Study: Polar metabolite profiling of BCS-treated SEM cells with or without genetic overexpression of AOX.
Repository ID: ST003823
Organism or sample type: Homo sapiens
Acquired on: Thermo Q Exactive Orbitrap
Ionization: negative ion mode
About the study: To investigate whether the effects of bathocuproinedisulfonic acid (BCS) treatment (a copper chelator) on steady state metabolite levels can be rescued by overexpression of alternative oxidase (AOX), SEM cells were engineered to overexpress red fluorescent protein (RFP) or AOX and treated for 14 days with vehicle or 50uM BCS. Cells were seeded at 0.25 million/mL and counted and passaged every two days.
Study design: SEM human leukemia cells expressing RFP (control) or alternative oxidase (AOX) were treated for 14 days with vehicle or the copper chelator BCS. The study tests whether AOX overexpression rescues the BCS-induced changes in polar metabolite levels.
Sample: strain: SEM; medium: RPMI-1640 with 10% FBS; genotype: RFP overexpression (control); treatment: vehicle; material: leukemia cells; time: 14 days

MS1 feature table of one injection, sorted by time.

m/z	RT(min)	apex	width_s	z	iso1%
392.904	11.08	1.9e5	12	1	19
378.036	11.08	1.3e5	15	-	-
563.936	11.08	1.2e5	9	-	-
158.925	11.08	1.1e5	17	-	-
368.008	11.08	8.4e4	10	-	-
220.147	11.08	7.1e4	9	-	-
74.025	11.08	5.9e4	17	-	-
142.051	11.08	5.7e4	72	-	-
137.940	11.08	5.7e4	8	-	-
227.129	11.08	5.6e4	6	-	-
125.024	11.08	5.6e4	18	-	-
212.075	11.08	5.4e4	6	-	-
263.976	11.11	5.2e5	14	-	-
402.995	11.11	5.0e5	12	1	11
516.973	11.11	3.2e5	8	2	37
197.977	11.11	2.2e5	12	-	-
530.959	11.11	1.1e5	10	-	-
144.111	11.11	1.1e5	157	-	-
289.115	11.11	1.0e5	9	-	-
543.936	11.11	8.7e4	12	-	-
625.939	11.11	7.9e4	19	-	-
346.057	11.11	7.4e4	24	-	-
122.033	11.11	7.3e4	11	-	-
379.068	11.11	6.9e4	9	-	-
308.979	11.11	5.6e4	14	-	-
282.522	11.11	5.4e4	8	-	-
189.052	11.11	5.4e4	12	-	-
363.038	11.13	6.6e5	19	1	15
261.966	11.13	1.1e5	11	-	-
549.939	11.13	9.1e4	11	-	-
281.464	11.13	8.7e4	8	-	-
123.999	11.16	8.5e5	6	-	-
213.007	11.16	1.9e5	12	-	-
172.958	11.16	1.8e5	35	-	-
362.041	11.16	1.6e5	18	-	-
197.912	11.16	9.7e4	17	-	-
580.026	11.16	6.2e4	10	-	-
152.989	11.18	6.5e5	15	-	-
425.038	11.18	3.6e5	24	1	13
88.988	11.18	3.0e5	8	-	-
372.003	11.18	1.8e5	12	1	24
254.991	11.18	8.7e4	12	-	-
490.874	11.18	5.8e4	40	-	-
154.003	11.18	5.7e4	8	-	-
241.012	11.21	3.3e5	9	-	-
198.060	11.21	1.2e5	20	-	-
319.044	11.21	8.3e4	12	-	-
536.068	11.21	5.9e4	9	-	-
145.087	11.21	5.8e4	18	-	-
353.009	11.23	1.6e5	12	-	-
129.019	11.23	1.1e6	12	-	-
99.009	11.23	5.9e5	21	-	-
88.040	11.23	8.0e4	18	-	-
259.022	11.23	5.5e4	11	-	-
155.071	11.26	8.7e4	92	-	-
170.028	11.26	6.3e4	17	-	-
164.035	11.26	5.4e4	14	-	-
141.056	11.26	5.4e4	23	-	-
136.033	11.28	9.7e5	12	-	-
87.009	11.28	3.7e5	6	-	-
406.031	11.28	1.3e5	24	-	-
121.029	11.31	8.3e5	44	-	-
197.977	11.31	2.8e5	21	-	-
108.004	11.31	1.9e5	9	-	-
288.917	11.31	9.5e4	156	-	-
167.038	11.31	6.6e4	15	-	-
138.015	11.31	5.6e4	27	-	-
129.019	11.34	1.1e6	8	-	-
422.038	11.34	1.0e5	14	-	-
135.025	11.36	1.3e5	11	-	-
117.056	11.36	6.2e4	73	-	-
533.087	11.38	5.9e4	9	-	-
303.083	11.39	1.1e6	9	1	13
123.999	11.39	9.4e5	14	-	-
106.996	11.39	5.6e5	81	-	-
285.073	11.39	4.2e5	9	1	11
578.960	11.39	1.4e5	15	-	-
135.035	11.39	1.3e5	12	-	-
154.975	11.39	1.2e5	11	-	-
341.073	11.39	1.1e5	12	-	-
388.966	11.39	8.1e4	31	-	-
325.066	11.39	5.9e4	9	-	-
335.006	11.41	1.5e5	11	-	-
197.999	11.41	1.2e5	17	-	-
245.030	11.41	1.1e5	7	-	-
239.004	11.41	1.1e5	28	-	-
206.031	11.41	9.9e4	15	-	-
93.001	11.41	8.7e4	137	-	-
334.010	11.41	6.6e4	5	-	-
365.035	11.41	5.9e4	20	-	-
426.937	11.41	5.6e4	23	-	-
118.999	11.44	1.1e6	12	-	-
75.009	11.44	8.1e5	236	-	-
149.009	11.44	2.8e5	15	-	-
364.991	11.44	2.0e5	6	-	-
257.981	11.44	2.0e5	5	-	-
184.986	11.44	1.6e5	12	-	-
197.913	11.44	1.5e5	23	-	-
198.063	11.44	1.1e5	8	-	-
135.025	11.44	9.1e4	6	-	-
154.947	11.44	6.2e4	29	-	-
259.985	11.44	5.6e4	6	-	-
275.088	11.44	5.6e4	9	-	-
391.033	11.46	1.0e6	29	1	13
390.036	11.46	2.8e5	22	-	-
99.009	11.46	6.3e5	201	-	-
112.988	11.46	4.7e5	11	-	-
367.052	11.46	3.1e5	21	1	15
197.978	11.46	2.7e5	25	-	-
175.017	11.46	1.1e5	15	-	-
303.017	11.46	7.9e4	6	-	-
359.043	11.46	7.6e4	5	-	-
146.046	11.46	7.2e4	25	-	-
295.031	11.46	6.3e4	8	-	-
118.030	11.46	5.6e4	11	-	-
402.011	11.48	1.5e5	14	-	-
426.069	11.49	2.3e5	20	1	14
257.030	11.49	8.6e4	12	-	-
130.051	11.49	6.5e4	64	-	-
235.046	11.49	6.0e4	11	-	-
335.043	11.51	2.0e5	15	-	-
197.974	11.51	1.2e5	9	-	-
154.996	11.51	7.2e4	12	-	-
154.003	11.51	6.9e4	20	-	-
385.063	11.54	1.3e5	17	1	9
168.983	11.54	8.8e4	46	-	-
408.059	11.54	8.0e4	25	-	-
170.028	11.54	6.5e4	41	-	-
408.047	11.54	5.5e4	12	-	-
156.001	11.54	5.5e4	9	-	-
364.991	11.56	2.7e5	3	1	17
88.988	11.57	5.4e5	15	-	-
134.047	11.57	2.3e5	8	-	-
198.060	11.57	1.4e5	11	-	-
153.990	11.57	7.9e4	29	-	-
425.073	11.57	6.9e4	16	-	-
100.040	11.57	6.6e4	41	-	-
129.019	11.59	1.1e6	15	-	-
112.988	11.59	3.6e5	11	-	-
197.978	11.59	3.3e5	29	-	-
219.968	11.59	1.0e5	23	-	-
371.539	11.59	9.5e4	11	-	-
175.017	11.59	9.3e4	18	-	-
185.987	11.59	8.7e4	18	-	-
277.057	11.59	8.3e4	20	-	-
192.023	11.59	7.4e4	15	-	-
187.061	11.59	6.7e4	38	-	-
154.996	11.59	6.6e4	6	-	-
229.976	11.59	6.4e4	14	-	-
351.057	11.59	5.9e4	9	-	-
306.985	11.61	4.4e5	3	1	15
257.981	11.61	2.6e5	3	-	-
643.119	11.61	1.4e5	11	1	20
126.020	11.62	6.8e4	18	-	-
279.036	11.62	6.5e4	11	-	-
193.008	11.62	5.5e4	32	-	-
123.999	11.64	1.2e6	8	-	-
312.008	11.64	2.8e5	14	-	-
744.087	11.64	1.5e5	11	1	23
313.004	11.67	1.2e6	14	1	7
390.982	11.67	7.1e5	11	1	12
389.985	11.67	2.0e5	8	-	-
198.062	11.67	1.2e5	6	-	-
205.035	11.67	6.2e4	12	-	-
409.099	11.69	1.2e5	15	-	-
468.959	11.69	7.6e4	11	1	28
267.036	11.69	3.2e5	14	1	10
427.054	11.69	2.2e5	8	1	16
235.027	11.69	5.9e4	14	-	-
426.057	11.69	5.6e4	8	-	-
393.048	11.71	3.8e5	6	1	12
392.052	11.71	8.3e4	6	-	-
265.020	11.72	9.3e5	14	1	10
87.009	11.72	4.8e5	9	-	-
177.029	11.72	2.9e5	40	-	-
441.050	11.72	2.0e5	6	1	15
100.988	11.72	1.8e5	14	-	-
175.031	11.72	1.6e5	31	-	-
257.981	11.72	1.4e5	3	1	19
345.058	11.72	6.6e4	13	-	-
123.999	11.74	1.0e6	5	-	-
112.988	11.74	5.0e5	14	-	-
321.008	11.74	2.3e5	12	1	11
73.029	11.74	1.7e5	87	-	-
281.015	11.74	1.4e5	21	-	-
198.060	11.74	1.3e5	11	-	-
277.018	11.74	9.7e4	11	-	-
432.985	11.74	9.3e4	9	-	-
135.045	11.74	7.6e4	58	-	-
144.945	11.74	5.7e4	12	-	-
259.007	11.74	5.7e4	13	-	-
307.012	11.76	3.8e5	9	1	8
90.992	11.77	1.3e5	11	-	-
306.015	11.77	1.3e5	8	-	-
88.991	11.77	1.1e5	6	-	-
132.995	11.77	9.3e4	11	-	-
306.926	11.77	8.4e4	8	-	-
173.118	11.77	6.7e4	25	-	-
201.040	11.77	6.5e4	15	-	-
89.010	11.77	6.2e4	9	-	-
167.037	11.77	5.8e4	18	-	-
290.947	11.79	2.1e5	9	1	17
402.926	11.79	5.9e4	8	-	-
288.950	11.80	1.2e6	12	-	-
220.940	11.80	1.1e6	9	1	4
210.972	11.80	8.4e5	11	-	-
115.076	11.80	7.9e5	40	-	-
298.917	11.80	3.2e5	6	1	6
273.006	11.80	3.1e5	10	1	13
110.970	11.80	3.0e5	11	-	-
148.955	11.80	2.8e5	9	-	-
223.028	11.80	2.4e5	505	-	-
209.976	11.80	2.0e5	14	-	-
128.968	11.80	1.3e5	12	-	-
289.949	11.80	1.3e5	12	-	-
278.998	11.80	1.2e5	14	-	-
129.030	11.80	1.0e5	70	-	-
617.956	11.80	9.4e4	11	-	-
166.975	11.80	8.7e4	11	-	-
272.009	11.80	7.9e4	10	-	-
88.966	11.80	7.1e4	9	-	-
202.941	11.80	7.0e4	9	-	-
291.017	11.80	6.9e4	8	-	-
269.943	11.80	6.2e4	14	-	-
200.953	11.80	5.9e4	9	-	-
141.056	11.80	5.7e4	37	-	-
270.939	11.82	2.6e5	12	1	9
200.965	11.82	3.9e5	12	-	-
287.953	11.82	3.1e5	12	-	-
588.076	11.82	2.0e5	10	1	26
312.943	11.82	1.1e5	9	-	-
197.909	11.82	7.2e4	15	-	-
175.086	11.82	6.5e4	29	-	-
366.927	11.84	2.4e5	12	1	17
365.931	11.84	5.6e4	14	-	-
121.029	11.85	7.5e5	20	-	-
611.148	11.85	2.4e5	12	1	35
348.917	11.85	9.3e4	11	1	32
215.056	11.85	5.7e4	12	-	-
452.082	11.87	9.7e4	9	-	-
124.023	11.87	5.6e4	26	-	-
614.151	11.89	7.9e4	14	-	-
204.999	11.90	2.2e5	17	-	-
617.155	11.90	2.1e5	9	1	17
138.971	11.90	1.6e5	6	-	-
116.983	11.90	1.3e5	21	-	-
154.003	11.90	8.1e4	6	-	-
198.954	11.90	7.8e4	26	-	-
125.061	11.90	6.6e4	15	-	-
208.938	11.90	6.5e4	9	-	-
197.977	11.92	3.1e5	15	-	-
108.004	11.92	2.9e5	38	-	-
198.063	11.92	1.4e5	6	-	-
154.995	11.92	5.5e4	17	-	-
408.046	11.94	1.3e5	13	-	-
197.971	11.95	6.3e4	11	-	-
163.113	11.95	6.2e4	21	-	-
113.036	11.95	5.9e4	25	-	-
109.041	11.95	5.9e4	67	-	-
398.968	11.95	5.4e4	13	-	-
409.043	11.97	5.5e5	15	1	18
123.999	11.98	1.2e6	9	-	-
391.033	11.98	3.3e5	14	1	13
216.909	11.98	2.4e5	9	-	-
186.005	11.98	2.4e5	15	-	-
118.942	11.98	1.6e5	12	-	-
159.103	11.98	8.1e4	26	-	-
261.073	11.98	7.9e4	11	-	-
252.915	11.98	6.5e4	6	-	-
247.057	11.98	6.1e4	12	-	-
194.928	12.00	4.8e5	8	-	-
198.986	12.00	2.7e5	108	-	-
197.999	12.00	1.1e5	14	-	-
137.036	12.00	1.1e5	41	-	-
93.019	12.00	9.6e4	37	-	-
272.041	12.00	9.1e4	12	-	-
98.956	12.00	7.8e4	9	-	-
211.134	12.00	7.6e4	61	-	-
252.961	12.00	7.5e4	13	-	-
122.033	12.00	7.3e4	60	-	-
173.046	12.00	6.5e4	32	-	-
492.932	12.02	1.3e5	6	-	-
463.004	12.03	2.7e5	6	1	9
272.992	12.03	2.1e5	8	-	-
381.048	12.03	1.5e5	14	-	-
602.904	12.03	1.2e5	9	1	21
92.022	12.03	1.1e5	159	-	-
390.036	12.03	1.1e5	9	-	-
252.463	12.03	1.0e5	11	-	-
362.084	12.03	8.9e4	11	-	-
153.990	12.03	8.7e4	9	-	-
100.986	12.03	7.2e4	73	-	-
174.937	12.03	6.9e4	8	-	-
319.989	12.03	6.5e4	8	-	-
216.015	12.05	1.0e6	12	1	10
124.016	12.05	7.3e5	11	1	7
365.036	12.05	6.5e5	12	1	13
123.009	12.05	4.4e5	12	-	-
125.024	12.05	3.7e5	12	-	-
402.995	12.05	3.0e5	17	1	8
111.020	12.05	1.3e5	18	-	-
142.014	12.05	1.1e5	17	-	-
602.908	12.05	9.9e4	8	1	25
138.014	12.05	5.6e4	6	-	-
251.962	12.07	4.4e5	15	-	-
392.904	12.07	8.0e4	13	1	15
293.051	12.08	1.2e5	11	-	-
198.065	12.08	8.4e4	9	-	-
493.946	12.08	7.9e4	12	2	54
526.912	12.08	7.0e4	11	-	-
199.008	12.08	7.0e4	18	-	-
520.909	12.08	6.3e4	15	-	-
221.082	12.08	6.2e4	18	-	-
397.967	12.08	6.0e4	12	-	-
504.930	12.10	1.0e6	15	1	26
363.038	12.10	1.2e5	15	-	-
106.996	12.10	7.5e5	43	-	-
442.017	12.10	2.9e5	13	1	19
564.953	12.10	7.2e4	12	1	14
151.994	12.13	3.1e5	64	-	-
293.997	12.13	9.1e4	12	-	-
169.124	12.13	5.5e4	12	-	-
372.971	12.15	4.0e5	14	-	-
294.994	12.15	3.1e5	13	-	-
207.015	12.15	2.4e5	14	-	-
351.057	12.15	1.8e5	12	1	18
371.974	12.15	1.3e5	9	-	-
228.205	12.15	8.0e4	5	-	-
112.999	12.15	7.5e4	61	-	-
290.967	12.18	1.7e5	11	1	5
212.989	12.18	1.5e5	12	-	-
415.955	12.18	1.3e5	15	-	-
375.038	12.18	1.2e5	12	-	-
98.967	12.18	1.1e5	20	-	-
450.948	12.20	6.4e4	11	-	-
127.076	12.21	1.4e5	26	-	-
703.928	12.21	9.9e4	12	-	-
234.158	12.21	7.1e4	6	-	-
227.165	12.21	6.0e4	5	-	-
136.040	12.23	2.5e5	444	-	-
197.956	12.23	1.7e5	9	-	-
411.996	12.23	1.0e5	7	-	-
277.056	12.23	1.0e5	10	-	-
319.031	12.23	8.7e4	8	-	-
220.147	12.23	7.2e4	5	-	-
280.983	12.23	6.3e4	5	-	-
233.030	12.23	5.8e4	5	-	-
537.854	12.23	5.5e4	5	-	-
115.076	12.26	7.8e5	37	-	-
153.990	12.26	5.5e5	6	-	-
338.989	12.26	3.6e5	15	-	-
215.978	12.26	2.6e5	14	-	-
460.900	12.26	1.6e5	27	-	-
118.041	12.26	1.4e5	128	-	-
440.945	12.26	1.1e5	6	-	-
307.213	12.26	8.0e4	5	-	-
255.196	12.26	5.9e4	5	-	-
277.181	12.26	5.7e4	5	-	-
112.988	12.28	4.8e5	40	-	-
154.996	12.28	4.5e5	9	-	-
197.908	12.28	2.7e5	18	-	-
201.986	12.28	1.9e5	9	-	-
333.046	12.28	1.7e5	17	1	6
259.961	12.28	1.2e5	5	-	-
173.082	12.28	1.2e5	170	-	-
227.021	12.28	1.1e5	5	-	-
414.972	12.28	8.9e4	5	-	-
227.129	12.28	7.4e4	6	-	-
538.853	12.28	6.3e4	5	1	23
197.974	12.31	1.0e6	15	-	-
197.971	12.31	6.4e5	12	-	-
458.902	12.31	3.1e5	31	-	-
201.981	12.31	1.7e5	47	-	-
639.941	12.31	1.7e5	13	-	-
317.936	12.31	1.2e5	5	-	-
294.180	12.31	1.2e5	5	-	-
420.958	12.31	9.4e4	18	-	-
138.986	12.33	7.4e5	14	-	-
154.996	12.33	5.4e5	11	-	-
107.991	12.33	5.3e5	9	-	-
87.009	12.33	3.7e5	330	-	-
154.985	12.33	3.7e5	12	-	-
167.989	12.33	3.0e5	14	-	-
156.996	12.33	2.7e5	18	-	-
154.006	12.33	2.2e5	8	-	-
275.964	12.33	1.9e5	6	1	4
604.070	12.33	1.6e5	11	-	-
94.996	12.33	1.4e5	11	-	-
250.145	12.33	1.2e5	9	-	-
236.998	12.33	1.1e5	8	-	-
317.946	12.33	9.3e4	5	-	-
418.963	12.36	1.2e6	12	1	15
136.994	12.36	9.2e5	17	-	-
168.984	12.36	8.0e5	14	-	-
135.986	12.36	6.6e5	15	-	-
139.994	12.36	4.4e5	17	-	-
214.985	12.36	3.9e5	17	-	-
125.007	12.36	2.2e5	15	-	-
198.011	12.36	2.1e5	9	-	-
249.171	12.36	1.5e5	5	-	-
